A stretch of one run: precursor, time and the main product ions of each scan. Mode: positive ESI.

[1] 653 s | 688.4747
152.1204:148 185.1185:167 221.1465:157 222.1404:153 261.1100:153 296.1863:187 464.2320:212 549.4904:618 550.4819:204 576.3535:537 577.3452:153 606.9822:180 618.5161:175 685.4410:204 686.4341:261 686.4793:217 686.5861:170 688.4783:999

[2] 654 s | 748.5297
98.0593:58 184.0724:75 222.1195:65 228.0833:145 244.1859:60 340.2069:55 442.2867:113 464.2641:64 577.3856:76 605.5505:166 606.5542:70 636.4116:58 666.5223:171 688.5099:412 689.5137:165 744.5315:61 746.5171:63 748.5281:999

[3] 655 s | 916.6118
87.0450:85 131.0300:75 161.1200:80 304.1136:75 378.1923:105 386.1819:82 388.2389:76 399.2759:78 416.2321:89 418.1994:80 748.4825:76 856.6011:101 912.6168:106 913.6552:91 914.5980:519 914.6739:83 914.7308:109 916.6113:999

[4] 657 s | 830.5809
87.0452:235 184.0728:191 200.1172:107 261.1679:176 305.2105:99 321.1058:107 334.1620:174 352.1952:101 393.2026:99 478.3337:182 649.6319:115 689.6285:132 718.4397:112 768.5443:186 770.5490:155 774.5756:107 828.5566:359 830.5759:999

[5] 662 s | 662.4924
139.0728:56 224.0492:60 263.2565:64 264.2667:81 307.2080:82 308.1917:73 378.1919:58 403.3015:60 420.2464:57 420.3126:62 438.2433:65 533.3987:66 550.3738:183 550.4955:68 551.3715:119 625.0283:67 660.6464:123 662.4941:999

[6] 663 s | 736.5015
164.0041:87 175.0770:89 193.0853:236 195.1038:127 221.0804:183 237.0759:284 239.0913:999 240.0929:171 257.0994:265 279.0865:84 308.1443:157 393.2885:85 597.4824:119 623.3724:122 675.4689:151 733.4858:366 734.4879:242 736.5029:826

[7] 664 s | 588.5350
147.1140:273 165.1645:198 255.1059:242 264.2671:238 267.1184:202 310.2944:207 331.1747:216 331.2073:242 371.2542:255 475.2470:198 485.3013:211 527.4291:202 541.4912:255 553.2761:273 577.6230:225 585.5404:326 586.4134:242 588.5389:999

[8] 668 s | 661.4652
213.0913:164 231.1778:137 240.8921:128 252.2722:144 279.1948:139 293.1696:137 386.3851:146 438.2433:135 477.3192:460 478.3151:130 550.3748:256 551.3315:144 601.4358:181 643.6628:141 659.4208:133 659.5059:225 659.5593:263 661.4639:999

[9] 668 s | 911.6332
241.0464:133 322.1964:140 351.1873:140 360.1847:229 378.1910:234 387.2281:133 415.2257:254 415.2899:170 420.2182:144 477.3145:158 493.0172:142 493.2556:137 563.3748:165 572.3798:165 748.4954:151 894.5980:140 909.5847:257 911.6298:999

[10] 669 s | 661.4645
179.1895:81 222.8758:85 249.1752:81 264.2660:163 295.1889:240 297.2100:89 430.2654:82 464.0513:85 477.3203:154 478.3234:101 486.3445:91 489.3171:145 489.3872:128 549.3372:149 550.3412:133 550.3781:108 551.3237:89 661.4628:999

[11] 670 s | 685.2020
223.0630:132 239.0893:155 240.0884:155 295.1025:142 299.0565:228 300.0657:162 341.0191:174 355.0692:532 356.0690:340 357.0646:263 359.0273:347 359.0637:163 360.0269:146 429.0894:999 430.0886:436 431.0834:204 447.0975:166 489.0496:173

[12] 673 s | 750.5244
184.0692:97 225.1152:90 233.0778:64 251.0903:379 252.0941:75 253.1031:82 269.1013:237 270.1086:151 576.3653:78 576.3933:68 635.3906:93 666.5260:112 688.5037:195 689.5045:183 746.5473:225 747.5002:999 748.5200:854 750.5204:223

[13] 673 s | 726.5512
120.9646:289 164.0034:342 208.1337:300 250.1431:999 251.1443:261 293.1687:346 294.1345:289 400.2338:291 406.2533:246 512.3524:216 563.5002:165 564.5050:180 585.4943:182 586.4905:207 627.5244:314 666.5219:180 667.5455:175 723.6328:169

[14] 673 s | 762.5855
167.9763:140 184.0737:999 185.0804:286 233.1769:151 306.1241:158 307.1301:133 347.1719:155 379.2986:151 408.1908:155 474.3071:151 617.5173:204 645.5563:224 702.5311:144 759.4981:218 759.5587:146 760.5172:213 760.6422:182 762.5784:457

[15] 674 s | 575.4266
81.0665:449 123.1187:495 127.0757:488 205.1568:650 218.1528:426 223.1686:937 232.1401:426 233.1538:480 251.1672:573 269.1714:557 270.1682:465 280.2988:441 295.2496:589 397.3561:643 515.4019:921 516.4091:666 573.3588:999 573.4098:658

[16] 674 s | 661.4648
147.1166:109 190.1174:136 198.1155:113 205.1237:126 207.1414:127 225.0415:115 282.2737:165 334.2425:120 366.2464:111 417.2613:111 477.3187:249 478.3173:127 602.3531:113 605.4943:115 658.4872:174 659.4774:129 659.5624:113 661.4628:999

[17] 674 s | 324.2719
90.9796:143 93.0695:118 99.0148:139 100.0218:116 112.0229:143 116.0589:91 126.0340:157 156.0908:152 179.1070:114 180.8324:100 184.8535:116 188.0700:130 190.0325:91 225.0772:93 292.0922:93 292.1428:93 315.0681:193 324.2687:999

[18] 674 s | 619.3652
155.1114:204 205.1550:163 242.2826:177 262.2708:242 264.2644:446 274.9432:185 280.2610:196 282.2768:340 290.0129:152 307.2035:182 331.9448:169 507.5518:223 540.0041:158 558.0165:150 573.3618:272 600.5630:182 616.5831:264 619.3649:999

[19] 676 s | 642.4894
165.0575:195 185.0724:179 193.0517:275 195.0663:232 211.0606:999 213.0734:670 229.0767:145 264.2669:252 267.0894:164 325.2024:177 393.2812:168 471.8257:152 499.1317:175 535.3891:170 639.4689:150 640.4042:191 640.5276:200 640.6256:198

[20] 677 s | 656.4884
87.0433:253 91.0668:166 118.0931:175 137.0620:150 221.1313:175 225.0693:232 267.0797:138 269.2119:143 288.2311:272 295.2019:143 322.2752:138 334.2456:138 432.2471:186 477.3196:433 489.4226:163 544.3519:200 545.3635:140 656.4858:999

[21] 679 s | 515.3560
151.1147:85 159.0780:99 184.8970:127 238.1576:107 271.0450:110 280.8586:88 283.2632:138 285.2766:99 311.1396:132 318.7985:97 320.2483:101 336.7984:86 347.1690:85 385.2888:101 469.3125:85 470.2990:107 486.3190:86 515.3548:999

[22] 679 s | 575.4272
95.0865:186 138.1330:218 145.1034:190 150.1364:222 188.1495:206 189.1613:244 218.1592:199 223.1686:212 233.1516:379 252.1751:238 265.1541:202 352.1762:186 356.3854:186 417.3149:193 531.2038:218 573.3618:450 573.3971:296 575.4261:999

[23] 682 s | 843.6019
118.0851:165 244.0341:146 260.1652:217 319.0858:146 321.2841:160 349.2126:160 351.1489:146 588.5392:151 605.5535:148 719.0224:158 761.5901:233 761.6388:231 783.5938:257 784.5950:146 785.5803:259 840.4822:179 841.1453:144 843.6008:999

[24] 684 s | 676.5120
104.0516:154 123.1210:159 147.0877:154 156.1753:205 174.1484:150 182.0990:145 206.1585:142 211.2009:169 215.1480:152 273.1827:159 291.3076:166 354.3463:150 370.2580:162 373.7523:164 403.2942:179 595.0090:147 616.4832:268 676.5154:999

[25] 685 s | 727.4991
164.0072:734 175.1611:313 229.1447:356 258.1560:317 287.6844:322 308.1522:369 341.2133:339 512.3507:468 589.5226:476 658.4980:802 659.4960:390 666.5221:862 667.5309:450 669.5359:395 685.4334:999 725.5076:433 725.5645:446 727.4992:463

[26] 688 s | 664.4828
137.0665:100 181.0869:141 225.0756:388 226.0737:129 227.0914:162 283.2584:118 315.2126:124 377.1911:99 506.3801:128 549.3375:154 551.3505:151 552.3597:119 604.4626:193 660.5095:101 661.4639:827 662.4663:810 662.6341:108 664.4872:999

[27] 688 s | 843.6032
85.1068:80 87.0425:98 248.1250:113 258.1694:89 264.0830:85 279.1516:98 306.1331:89 362.1491:95 413.2184:91 457.2759:88 550.9595:92 587.5212:83 588.5287:82 762.6061:104 783.5814:402 784.5908:153 841.5781:83 843.6001:999

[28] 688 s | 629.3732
87.0469:117 117.0976:152 124.0711:117 137.0595:127 208.1439:160 230.0730:113 297.1790:131 311.3494:129 317.2204:140 342.9992:111 440.3015:119 533.4542:129 553.3324:109 626.5206:111 627.5332:121 627.5900:115 627.6705:113 629.3718:999

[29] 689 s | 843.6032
203.1280:140 207.1329:113 229.1394:133 261.1678:129 306.1557:108 351.1690:120 404.9606:108 617.5426:105 649.4868:159 725.5557:112 727.4953:105 761.6006:235 763.6057:140 783.5903:373 784.5963:153 840.5626:120 841.5524:112 843.6038:999

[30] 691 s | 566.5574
95.0863:135 110.1047:125 237.2318:129 252.2694:171 264.2690:999 265.2700:263 282.2822:609 283.2836:147 284.2981:147 299.3075:175 300.2899:149 301.0780:149 310.3103:456 311.3160:143 339.3242:125 548.5597:121 563.4187:303 564.5131:281

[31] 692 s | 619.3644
109.0994:271 143.1032:267 183.0658:263 186.1285:291 191.8286:239 227.0316:243 262.2963:243 264.2692:611 265.2695:239 282.2732:263 331.9602:275 336.9880:267 444.3483:279 476.0186:263 540.0059:368 574.3607:364 616.5609:279 619.3660:999

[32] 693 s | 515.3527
149.1344:124 249.2286:140 269.8483:99 283.2661:182 307.8032:144 318.7991:196 319.8069:108 354.8029:92 399.2009:99 401.4202:115 410.3548:133 445.1202:119 452.3672:97 469.3120:140 470.3030:115 512.5081:272 513.4266:99 515.3551:999

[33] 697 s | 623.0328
85.0645:215 121.1546:208 149.0613:270 186.9619:258 206.1267:243 351.9598:247 368.0208:247 393.9794:243 416.9643:415 459.3011:262 477.9887:693 540.0013:678 560.0294:243 568.3204:251 619.3509:368 620.2912:243 621.3932:215 623.0364:999

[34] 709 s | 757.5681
93.0694:67 184.0731:353 186.0769:101 221.2226:54 222.0809:61 260.0891:57 281.0565:62 299.0579:94 355.0681:88 424.2658:56 429.0864:68 515.3011:78 516.3699:53 601.4208:55 645.4424:102 647.4320:63 753.5557:63 757.5676:999

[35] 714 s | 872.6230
87.0433:120 175.1387:129 226.8732:157 256.1613:142 286.1733:208 288.1940:114 315.0681:112 323.1169:129 362.1683:131 435.2857:118 462.2033:112 509.3178:138 549.3607:138 592.3449:127 732.6461:133 818.0258:142 870.6039:438 872.6210:999

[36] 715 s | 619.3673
116.0867:207 121.0650:193 145.0934:224 237.1458:248 260.1631:193 264.2658:648 283.2818:196 295.1777:245 351.9471:251 352.9403:190 413.9744:258 470.8803:220 489.3474:190 540.0054:527 602.0357:214 616.5804:190 617.4153:255 619.3648:999

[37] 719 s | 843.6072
87.0425:100 191.1412:83 211.8022:100 264.2706:101 278.1432:91 321.2625:97 368.7196:79 379.2216:101 389.2197:98 602.7437:80 646.0157:100 716.4445:109 777.5507:169 783.5951:236 820.3132:85 840.6363:82 840.6856:119 843.6072:999

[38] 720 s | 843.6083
115.0802:127 171.0980:121 172.1084:137 184.0842:144 197.0845:129 258.1567:121 261.1700:150 311.1107:125 321.7831:146 449.2567:121 614.5876:117 723.4587:115 783.5786:140 839.5804:127 840.5768:156 840.6315:183 841.6412:230 843.6053:999

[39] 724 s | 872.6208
101.0782:43 151.0802:47 304.2075:49 323.1110:60 325.1265:48 421.2500:41 532.3348:41 575.4183:45 588.3361:41 703.6048:41 735.5813:41 761.4733:56 810.6329:41 812.6103:54 812.6504:43 813.5970:81 870.6096:275 872.6210:999

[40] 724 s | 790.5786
88.9358:147 184.0762:357 203.1413:288 242.2795:157 306.2252:149 348.1692:182 348.1951:144 349.2122:152 376.1707:162 436.1944:154 447.0723:152 467.8530:154 564.5505:149 678.4724:152 679.4810:147 701.5604:147 787.6224:185 790.5795:999

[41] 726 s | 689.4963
47.0680:126 141.1625:128 177.0222:122 324.2123:134 341.0111:124 353.1947:128 391.3600:119 403.2438:117 457.3061:117 519.2626:113 552.4075:113 576.3727:113 577.3667:229 578.3673:146 589.5231:119 619.5352:134 687.4465:111 689.4977:999

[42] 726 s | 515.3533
159.9539:158 173.9832:118 179.1816:135 185.8902:95 218.9181:99 233.0801:107 249.1879:105 254.2433:133 256.2600:188 283.2602:211 284.3035:143 285.8138:133 371.1628:164 469.3018:177 505.4940:97 512.3642:110 513.4086:105 515.3528:999

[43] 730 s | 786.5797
127.0825:128 181.0805:132 184.0728:357 195.1157:128 203.1293:117 229.1387:132 242.2850:123 303.2297:123 308.1719:119 333.2102:125 425.2906:111 494.3499:111 659.4464:107 674.4554:163 678.4558:144 741.4350:140 784.5768:418 786.5785:999

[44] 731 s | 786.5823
48.9771:108 95.0880:116 158.9597:98 164.0066:108 177.1170:106 204.1338:98 251.0932:96 251.1272:96 291.1442:113 362.1525:96 376.2421:105 423.2958:103 506.3066:128 567.8180:95 661.6236:103 783.5234:115 784.5687:324 786.5821:999

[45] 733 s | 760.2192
149.0529:161 167.0568:278 184.0730:999 225.0387:190 227.0347:145 299.0632:362 300.0597:150 341.0110:136 355.0595:166 357.0621:151 359.0335:206 360.0291:158 415.0380:180 429.0783:324 503.1159:263 506.1194:155 661.6039:143 757.5658:168

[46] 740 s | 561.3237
158.9673:110 163.0001:104 165.0929:165 176.0605:102 176.1423:110 194.9495:98 243.2207:119 258.1091:144 265.1791:176 268.8137:100 279.2403:115 282.2788:108 427.2807:115 462.2925:140 544.5530:127 559.3821:651 559.5153:405 561.3249:999

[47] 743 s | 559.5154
190.9734:183 206.9125:239 213.0130:151 223.0864:151 258.2780:158 259.2181:179 283.2617:197 287.3480:155 344.2226:162 346.2799:162 419.4200:200 459.2078:155 515.3174:169 516.3239:292 541.3758:225 556.5589:218 557.4268:369 559.5179:999

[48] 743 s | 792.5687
161.0973:211 195.0746:245 235.0996:227 260.1550:211 297.0933:267 333.2110:220 356.1743:211 677.4290:217 678.4497:379 730.5418:251 731.5443:251 788.5797:298 788.6279:220 789.5468:999 790.2809:258 790.5728:745 790.6800:270 792.5756:645

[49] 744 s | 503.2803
178.1131:119 183.0576:119 217.1847:106 227.0794:104 259.0002:170 272.2203:88 331.1093:106 331.2939:135 347.3531:90 416.3921:106 455.2962:106 457.2708:132 458.2764:121 458.3344:152 500.8605:112 501.3639:203 501.5187:110 503.2806:999

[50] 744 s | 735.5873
109.0993:143 145.8917:158 145.9925:136 164.0201:166 279.1301:208 297.1444:349 391.2591:999 391.2955:188 392.2633:270 409.2659:487 411.2847:143 476.3566:146 521.3934:698 521.4487:280 522.4083:247 577.4598:151 689.4531:139 733.5059:188

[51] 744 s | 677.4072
131.9006:169 135.0075:175 140.0661:185 146.9139:172 243.0130:201 264.2676:482 292.2942:236 302.2340:160 307.9072:204 325.2648:211 368.2305:160 395.0052:175 433.5242:160 617.5810:191 643.6168:207 675.6135:198 675.6703:179 677.4075:999

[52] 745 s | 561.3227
106.9670:110 210.9548:124 218.1170:120 232.1576:114 253.1597:135 328.9891:110 345.2368:116 350.3154:133 419.3050:150 503.2691:116 515.3133:282 516.3194:139 537.3397:126 558.2145:118 558.2894:145 559.3768:466 559.5154:559 561.3224:999

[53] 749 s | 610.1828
147.0649:85 149.0455:167 150.0458:111 221.0832:277 239.0925:341 281.0525:123 285.0078:370 286.0092:208 287.0060:109 299.0617:313 344.9749:147 355.0696:999 356.0696:382 357.0651:196 401.9821:111 415.0327:116 418.9930:185 420.9917:133

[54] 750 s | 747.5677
135.1138:105 158.1263:87 185.9847:105 209.1889:85 255.1280:103 255.2709:95 265.2762:87 341.2966:105 360.1581:93 521.3020:102 620.5190:113 647.4554:87 689.5095:92 691.5179:116 712.6600:102 745.5558:999 745.6433:148 747.5781:627

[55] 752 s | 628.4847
90.9754:102 178.1261:116 236.9951:128 265.2687:100 286.3136:107 319.2122:123 323.1595:95 341.3655:111 350.2072:97 354.8577:97 408.2258:102 527.3547:125 548.8975:100 560.4979:999 560.5530:153 561.5033:648 561.5675:109 626.4341:95

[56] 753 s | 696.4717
87.0467:136 169.8489:133 258.1590:335 289.2169:165 317.1982:200 319.2087:153 319.2655:180 437.3686:148 519.3556:170 560.5003:999 561.5054:520 563.5021:173 568.3666:148 632.5587:183 692.5158:242 693.4582:197 693.5240:313 694.6242:254

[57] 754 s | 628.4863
163.9556:65 184.0244:57 269.9750:59 272.1580:70 350.2971:60 356.2977:54 371.1888:57 520.3626:59 560.4999:999 560.5931:58 560.7822:53 561.3376:65 561.5013:559 561.5699:53 562.5082:170 570.5971:59 625.6494:77 626.3625:57

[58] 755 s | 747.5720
198.0983:62 211.0358:61 242.0682:61 307.1402:52 310.3045:48 393.7221:50 404.2599:45 523.3334:45 569.2113:47 603.6602:67 604.5439:50 633.4338:65 635.4523:120 636.4567:80 638.4226:54 743.6295:47 745.5549:171 747.5751:999

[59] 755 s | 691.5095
111.1205:92 154.9898:99 175.1252:86 213.1868:105 441.3109:97 447.2282:94 465.2430:89 539.6142:90 559.3613:92 560.4946:133 561.4956:226 562.5005:160 577.3710:150 580.4158:87 674.5609:86 688.6665:90 689.4932:976 691.5062:999

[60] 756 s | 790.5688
120.9968:298 207.1063:224 211.0902:196 227.1957:200 235.1625:266 279.0862:582 297.1011:210 299.1208:203 535.0008:189 560.4933:224 587.3603:252 649.5242:235 665.4831:203 666.9967:221 785.5355:214 786.5697:396 787.5839:543 790.5690:999

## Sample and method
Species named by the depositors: Homo sapiens
Mass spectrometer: maXis
Preparation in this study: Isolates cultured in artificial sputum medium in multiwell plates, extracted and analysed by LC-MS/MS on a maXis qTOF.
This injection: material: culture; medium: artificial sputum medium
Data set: CF Strains ASM Media
